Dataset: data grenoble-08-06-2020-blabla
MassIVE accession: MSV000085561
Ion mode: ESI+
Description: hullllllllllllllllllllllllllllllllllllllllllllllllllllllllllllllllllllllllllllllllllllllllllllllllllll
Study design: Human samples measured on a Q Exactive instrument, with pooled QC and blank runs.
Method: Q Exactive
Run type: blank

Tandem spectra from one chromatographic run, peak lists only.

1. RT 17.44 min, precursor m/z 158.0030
125.003 (999); 97.008 (414); 106.992 (255); 55.935 (143); 78.998 (112); 146.961 (97); 128.951 (85); 153.956 (56); 135.945 (39); 111.969 (39); 72.938 (36); 125.961 (32); 129.979 (28); 90.948 (25); 70.943 (24)

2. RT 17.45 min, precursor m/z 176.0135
125.003 (999); 97.008 (294); 106.992 (284); 158.003 (205); 146.961 (203); 176.014 (199); 128.951 (153); 55.935 (132); 135.945 (94); 153.956 (91); 78.998 (86); 125.961 (49); 88.969 (45); 72.938 (39); 90.948 (38); 158.961 (37); 107.951 (30); 148.018 (27)

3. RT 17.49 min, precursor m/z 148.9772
121.029 (999); 69.033 (899); 107.907 (876); 148.977 (868); 125.961 (847); 93.071 (745); 91.058 (699); 105.963 (696); 131.049 (605); 72.937 (565); 83.091 (505)

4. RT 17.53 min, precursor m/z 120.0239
120.024 (999); 97.008 (636); 78.998 (115); 60.987 (52); 92.050 (47); 102.014 (33)

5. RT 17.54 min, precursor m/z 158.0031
125.003 (999); 97.008 (396); 106.992 (263); 55.935 (130); 78.998 (113); 146.961 (87); 128.951 (74); 153.956 (52); 135.945 (47); 111.969 (41); 72.938 (34); 125.961 (29); 70.943 (23); 129.979 (23)

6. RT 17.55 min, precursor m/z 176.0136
125.003 (999); 97.008 (284); 106.992 (254); 146.961 (189); 176.013 (177); 158.003 (176); 55.935 (129); 128.951 (127); 153.956 (79); 135.945 (72); 78.998 (68); 88.969 (40); 125.961 (39); 148.018 (29); 90.948 (28); 158.962 (25); 72.938 (23); 166.029 (21)

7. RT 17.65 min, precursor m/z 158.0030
125.003 (999); 97.008 (400); 106.992 (240); 55.935 (139); 78.998 (106); 146.961 (82); 128.951 (71); 153.956 (56); 135.945 (41); 72.938 (37); 111.969 (37); 70.943 (29); 90.948 (26); 125.961 (24)

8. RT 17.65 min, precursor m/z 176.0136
125.003 (999); 97.008 (271); 106.992 (267); 176.013 (178); 158.003 (178); 146.961 (163); 128.951 (133); 55.935 (106); 153.956 (86); 78.998 (75); 135.945 (60); 125.961 (42); 148.018 (37); 88.969 (34); 72.938 (28); 90.948 (25); 158.961 (22); 166.029 (21)

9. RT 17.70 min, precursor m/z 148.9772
93.071 (999); 148.977 (949); 91.058 (748); 107.906 (747); 139.029 (549); 130.967 (529); 72.938 (439); 125.961 (426); 91.020 (403)

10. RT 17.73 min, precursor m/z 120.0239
120.024 (999); 97.008 (578); 78.998 (139); 60.987 (68); 102.014 (48); 91.949 (38)

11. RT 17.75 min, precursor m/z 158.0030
125.003 (999); 97.008 (398); 106.992 (252); 55.935 (142); 78.998 (118); 146.961 (96); 128.951 (77); 153.956 (63); 135.945 (38); 111.969 (34); 72.938 (32); 129.979 (27); 125.961 (26); 70.943 (25); 90.948 (24); 88.969 (20)

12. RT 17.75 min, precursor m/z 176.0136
125.003 (999); 97.008 (294); 106.992 (268); 176.013 (193); 158.003 (172); 146.961 (164); 128.951 (147); 55.935 (107); 153.956 (90); 78.998 (67); 135.945 (62); 88.969 (44); 125.961 (40); 72.938 (39); 90.948 (30); 158.961 (30); 148.018 (30); 107.951 (25)

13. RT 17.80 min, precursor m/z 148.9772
148.977 (999); 107.906 (786); 69.034 (666); 79.055 (559)

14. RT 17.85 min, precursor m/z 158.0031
125.003 (999); 97.008 (417); 106.992 (252); 55.935 (137); 78.998 (123); 146.961 (84); 128.951 (70); 153.956 (49); 135.945 (39); 111.969 (33); 72.938 (32); 125.961 (25); 90.948 (23); 88.969 (21); 70.943 (21); 129.979 (20)

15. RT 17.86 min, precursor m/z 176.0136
125.003 (999); 97.008 (299); 106.992 (279); 176.014 (192); 146.961 (188); 158.003 (178); 128.951 (142); 55.935 (125); 153.956 (93); 78.998 (76); 135.945 (61); 88.969 (43); 125.961 (34); 148.018 (34); 158.962 (29); 72.938 (29); 90.948 (27); 166.029 (23)

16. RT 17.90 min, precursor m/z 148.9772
148.977 (999); 69.033 (707); 93.070 (663); 121.028 (594); 64.956 (490); 51.933 (462)

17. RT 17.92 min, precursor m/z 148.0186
148.019 (999); 97.008 (749); 138.034 (564); 120.025 (377); 112.059 (239); 133.919 (212); 55.023 (211)

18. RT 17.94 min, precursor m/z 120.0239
120.024 (999); 97.008 (664); 78.998 (160); 60.987 (55); 102.013 (40); 92.050 (37); 69.003 (37); 74.061 (35); 100.885 (33); 103.054 (33); 78.931 (32); 109.908 (30)

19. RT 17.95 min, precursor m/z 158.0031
125.003 (999); 97.008 (394); 106.992 (251); 55.935 (128); 78.998 (115); 146.961 (89); 128.951 (70); 153.956 (52); 72.938 (39); 135.945 (36); 111.969 (31); 125.961 (26); 129.979 (25); 90.948 (25); 70.943 (22)

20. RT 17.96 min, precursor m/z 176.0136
125.003 (999); 106.992 (297); 97.008 (290); 158.003 (206); 176.013 (185); 146.961 (160); 128.951 (151); 55.935 (108); 153.956 (97); 78.998 (89); 135.945 (61); 125.961 (42); 148.018 (34); 88.969 (34); 72.938 (30); 90.948 (29); 158.962 (27)

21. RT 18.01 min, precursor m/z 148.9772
55.040 (999); 93.070 (959)
